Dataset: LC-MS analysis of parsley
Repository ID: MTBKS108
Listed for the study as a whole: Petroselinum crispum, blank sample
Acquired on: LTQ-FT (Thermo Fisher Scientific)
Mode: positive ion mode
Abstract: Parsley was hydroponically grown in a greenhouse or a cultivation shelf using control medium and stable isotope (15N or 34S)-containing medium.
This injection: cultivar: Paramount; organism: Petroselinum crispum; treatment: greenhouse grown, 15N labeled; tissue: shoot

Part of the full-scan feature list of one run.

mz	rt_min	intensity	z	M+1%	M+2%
485.093	26.75	4.8e4	1	18	10
183.086	26.75	2.9e4	-	-	-
542.115	26.89	7.4e4	-	-	-
394.170	26.98	1.1e5	1	15	-
314.144	27.19	6.0e4	-	-	-
282.155	27.33	4.1e4	1	14	-
545.128	27.40	3.0e4	1	18	-
351.087	27.57	1.1e5	1	16	5
239.058	27.57	7.6e4	1	8	-
603.232	27.57	3.3e4	1	27	-
329.159	27.57	2.6e4	-	-	-
665.178	27.57	2.4e4	1	26	-
284.170	27.60	2.3e4	-	-	-
414.197	27.67	6.1e4	1	19	-
321.094	27.81	6.9e4	1	11	9
449.215	27.81	4.6e4	1	16	-
603.226	27.81	3.6e4	1	37	-
582.297	27.81	3.0e4	1	21	-
581.618	27.84	2.4e4	-	-	-
363.165	27.87	2.9e4	-	-	-
239.058	27.94	4.6e4	1	9	-
427.126	27.97	8.0e4	1	19	-
445.137	27.97	4.9e4	1	14	-
665.178	27.97	2.4e4	1	33	-
282.155	28.00	4.1e4	1	12	-
183.086	28.00	2.7e4	-	-	-
267.144	28.04	2.9e4	-	-	-
284.170	28.07	2.5e4	1	20	-
183.086	28.24	2.6e4	-	-	-
501.163	28.28	2.5e4	1	17	-
363.165	28.31	1.0e5	1	14	-
380.191	28.31	5.4e4	1	18	-
414.197	28.31	2.6e4	1	22	-
394.171	28.35	3.9e4	-	-	-
330.998	28.52	6.2e4	-	-	-
615.241	28.55	2.8e4	1	39	-
526.234	28.55	2.4e4	-	-	-
379.157	28.58	6.2e4	1	12	-
581.620	28.58	2.5e4	-	-	-
432.207	28.62	7.3e4	1	19	-
357.175	28.62	4.3e4	1	15	-
512.233	28.72	5.3e4	1	15	-
354.212	28.75	5.2e4	1	19	-
183.086	28.75	2.5e4	-	-	-
409.110	28.85	2.4e4	-	-	-
372.186	28.89	9.3e4	1	14	-
416.212	28.89	2.8e4	-	-	-
399.186	28.96	4.5e4	1	11	-
526.213	28.96	2.9e4	1	15	-
342.212	28.99	3.2e4	1	12	-
320.134	29.06	4.1e4	1	14	-
469.183	29.06	2.7e4	1	30	-
364.196	29.13	3.3e4	1	13	-
513.246	29.16	3.6e4	-	-	-
601.210	29.19	4.8e4	1	27	9
457.191	29.19	3.6e4	-	-	-
580.281	29.19	3.0e4	1	23	-
428.176	29.23	3.1e4	1	15	-
514.249	29.33	2.4e4	1	29	-
382.207	29.40	2.6e4	1	23	-
581.623	29.47	3.0e4	-	-	-
531.256	29.50	8.2e4	1	26	-
623.267	29.50	2.8e4	1	31	-
527.225	29.54	3.6e4	1	30	17
526.234	29.54	2.9e4	-	-	-
650.041	29.54	2.6e4	-	-	-
595.272	29.57	5.4e4	1	28	-
577.225	29.57	5.2e4	1	26	-
461.178	29.57	2.8e4	-	-	-
363.165	29.57	2.4e4	-	-	-
167.083	29.60	1.1e5	1	8	-
167.083	29.60	7.9e4	1	11	-
617.256	29.60	4.1e4	1	39	-
663.298	29.60	3.5e4	1	36	-
581.592	29.60	3.5e4	-	-	-
549.243	29.60	3.2e4	1	25	22
650.011	29.60	3.2e4	-	-	-
380.191	29.60	3.0e4	-	-	-
613.899	29.60	2.8e4	-	-	-
183.086	29.60	2.6e4	-	-	-
519.220	29.60	2.6e4	-	-	-
335.110	29.64	4.4e4	1	12	11
521.235	29.64	2.5e4	1	34	-
581.604	29.67	3.1e4	-	-	-
526.212	29.67	2.9e4	-	-	-
650.025	29.67	2.8e4	-	-	-
613.914	29.67	2.6e4	-	-	-
491.225	29.67	2.4e4	-	-	-
383.168	29.70	5.4e4	1	15	-
334.149	29.74	8.5e4	1	13	-
581.633	29.74	2.6e4	-	-	-
526.241	29.74	2.5e4	-	-	-
183.086	29.77	2.6e4	-	-	-
342.212	29.84	4.8e4	1	19	-
777.157	29.84	4.4e4	1	35	-
297.154	29.84	3.3e4	1	14	-
378.176	29.84	2.4e4	1	23	-
372.186	29.95	5.4e4	1	17	-
286.132	29.95	4.3e4	1	9	-
325.131	29.98	3.8e4	1	12	-
352.196	30.02	2.5e4	1	22	-
503.192	30.05	2.9e4	1	18	-
370.171	30.12	6.4e4	1	14	-
337.186	30.25	2.5e4	1	19	-
701.359	30.29	3.2e4	1	29	-
580.226	30.29	3.0e4	1	23	-
545.189	30.29	2.7e4	-	-	-
532.223	30.32	5.6e4	1	23	-
581.611	30.32	2.6e4	-	-	-
526.221	30.32	2.4e4	-	-	-
746.380	30.36	4.6e4	1	30	-
446.223	30.39	3.1e4	-	-	-
418.174	30.42	5.6e4	1	13	-
401.147	30.42	4.1e4	1	15	-
345.195	30.45	4.1e4	-	-	-
581.600	30.45	2.8e4	-	-	-
526.212	30.45	2.6e4	-	-	-
650.021	30.45	2.5e4	-	-	-
183.086	30.45	2.4e4	1	12	-
365.121	30.49	5.0e4	1	17	8
327.165	30.55	6.5e4	1	18	-
401.202	30.58	8.9e4	1	15	-
423.184	30.58	7.9e4	1	20	-
221.115	30.58	4.4e4	1	11	-
497.223	30.61	7.1e4	1	19	-
482.223	30.61	6.2e4	1	21	-
328.160	30.61	2.8e4	-	-	-
479.212	30.61	2.6e4	1	26	-
514.249	30.63	5.4e4	1	23	-
526.242	30.63	2.7e4	-	-	-
624.307	30.63	2.5e4	-	-	-
221.115	30.70	7.1e4	1	9	-
347.170	30.70	4.3e4	1	15	-
450.160	30.73	5.9e4	1	19	-
882.287	30.73	3.4e4	1	42	-
478.249	30.73	3.1e4	1	18	27
476.233	30.80	8.0e4	1	17	5
504.265	30.80	4.6e4	1	22	-
497.163	30.80	3.6e4	-	-	-
711.198	30.80	2.4e4	1	27	-
746.235	30.84	5.3e4	1	31	-
468.207	30.84	3.0e4	-	-	-
428.212	30.91	2.4e4	1	22	-
581.607	30.91	2.3e4	-	-	-
310.186	30.94	2.9e4	1	16	-
364.196	30.94	2.8e4	-	-	-
370.171	30.98	5.2e4	1	15	-
425.201	31.01	2.8e4	1	19	-
492.265	31.05	4.3e4	1	22	-
368.228	31.12	6.4e4	1	20	-
457.228	31.12	2.3e4	1	18	-
495.190	31.15	5.5e4	1	8	-
364.160	31.18	6.7e4	1	14	-
183.086	31.25	2.7e4	-	-	-
506.187	31.29	7.4e4	1	23	-
413.201	31.36	9.0e4	1	16	-
430.228	31.36	3.5e4	1	20	-
339.092	31.46	3.3e4	1	15	-
547.218	31.53	6.2e4	1	24	-
342.212	31.57	5.0e4	1	15	-
314.181	31.57	4.8e4	1	13	-
616.244	31.60	2.4e4	-	-	-
505.204	31.64	2.8e4	1	20	-
332.134	31.77	2.5e4	1	15	-
468.207	31.77	2.4e4	1	20	-
668.333	31.88	5.6e4	1	28	-
446.259	31.88	2.5e4	-	-	-
689.262	31.88	2.4e4	1	25	-
480.171	31.95	6.3e4	1	17	3
368.191	31.95	2.7e4	1	17	-
466.155	31.98	5.2e4	1	19	-
339.201	32.01	3.3e4	1	10	-
183.086	32.01	2.4e4	-	-	-
413.202	32.08	2.3e4	-	-	-
625.193	32.12	5.5e4	1	27	-
491.289	32.15	6.2e4	1	13	-
323.170	32.15	5.2e4	1	12	-
369.158	32.19	5.7e4	1	15	-
414.197	32.19	3.3e4	1	22	-
382.207	32.19	2.6e4	1	20	-
404.195	32.19	2.4e4	1	16	-
467.210	32.22	8.2e4	-	-	-
283.175	32.25	2.5e4	1	17	-
581.622	32.25	2.4e4	-	-	-
548.164	32.29	4.9e4	1	23	-
624.253	32.29	3.8e4	1	21	-
366.212	32.32	7.4e4	1	15	-
496.239	32.38	5.3e4	1	20	-
411.134	32.41	1.1e5	1	17	-
477.124	32.41	2.8e4	1	19	-
480.244	32.57	3.2e4	1	25	-
486.202	32.57	2.8e4	-	-	-
386.166	32.57	2.7e4	1	18	-
487.199	32.60	1.2e5	1	20	-
468.207	32.64	1.0e5	-	-	-
581.631	32.64	2.4e4	-	-	-
183.086	32.70	2.5e4	-	-	-
433.170	32.70	2.3e4	1	28	-
389.215	32.74	2.8e4	-	-	-
581.621	32.74	2.4e4	-	-	-
